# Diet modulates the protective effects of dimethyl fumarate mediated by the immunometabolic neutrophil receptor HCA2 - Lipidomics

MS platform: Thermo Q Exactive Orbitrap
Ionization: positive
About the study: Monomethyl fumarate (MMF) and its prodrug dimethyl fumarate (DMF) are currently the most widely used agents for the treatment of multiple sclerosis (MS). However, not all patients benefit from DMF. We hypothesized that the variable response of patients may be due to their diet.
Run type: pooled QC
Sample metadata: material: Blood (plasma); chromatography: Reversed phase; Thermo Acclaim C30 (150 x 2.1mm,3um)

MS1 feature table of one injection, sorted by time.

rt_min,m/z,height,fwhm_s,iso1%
1.19,811.4749,3.6e6,4,-
1.21,588.3440,4.7e6,6,-
1.21,606.8658,4.7e6,14,61
1.21,543.9834,4.4e6,6,-
1.21,1150.6681,4.3e6,12,-
1.21,871.0211,4.3e6,13,-
1.21,795.9655,4.0e6,5,157
1.21,529.3086,3.8e6,9,131
1.21,584.8530,3.6e6,6,-
1.21,893.0344,3.2e6,16,-
1.21,514.6330,2.7e6,9,92
1.21,498.3055,2.6e6,9,120
1.21,707.9154,2.6e6,12,-
1.21,783.9705,2.5e6,15,-
1.21,544.6528,2.3e6,14,-
1.21,915.0463,2.3e6,17,-
1.21,817.9783,1.9e6,15,-
1.24,792.9328,4.8e6,14,127
1.24,437.2321,3.8e6,9,-
1.24,710.3937,3.5e6,14,-
1.24,902.9976,3.5e6,10,-
1.24,558.9935,3.5e6,12,-
1.24,971.5171,3.3e6,8,-
1.24,608.8424,2.8e6,14,-
1.24,569.3098,2.5e6,9,-
1.24,754.4194,2.4e6,14,-
1.24,588.0098,2.4e6,12,-
1.24,872.9973,2.3e6,14,161
1.24,393.2063,1.9e6,9,-
1.24,743.9305,1.9e6,17,-
1.24,613.3354,1.7e6,12,-
1.24,673.9075,1.5e6,14,-
1.28,919.5016,5.0e6,10,55
1.28,814.9459,5.0e6,14,73
1.28,549.3092,4.8e6,10,-
1.28,941.5148,4.2e6,12,-
1.28,869.9381,4.1e6,9,-
1.28,638.8436,3.8e6,8,60
1.28,589.3079,3.8e6,9,-
1.28,1111.5994,3.6e6,12,-
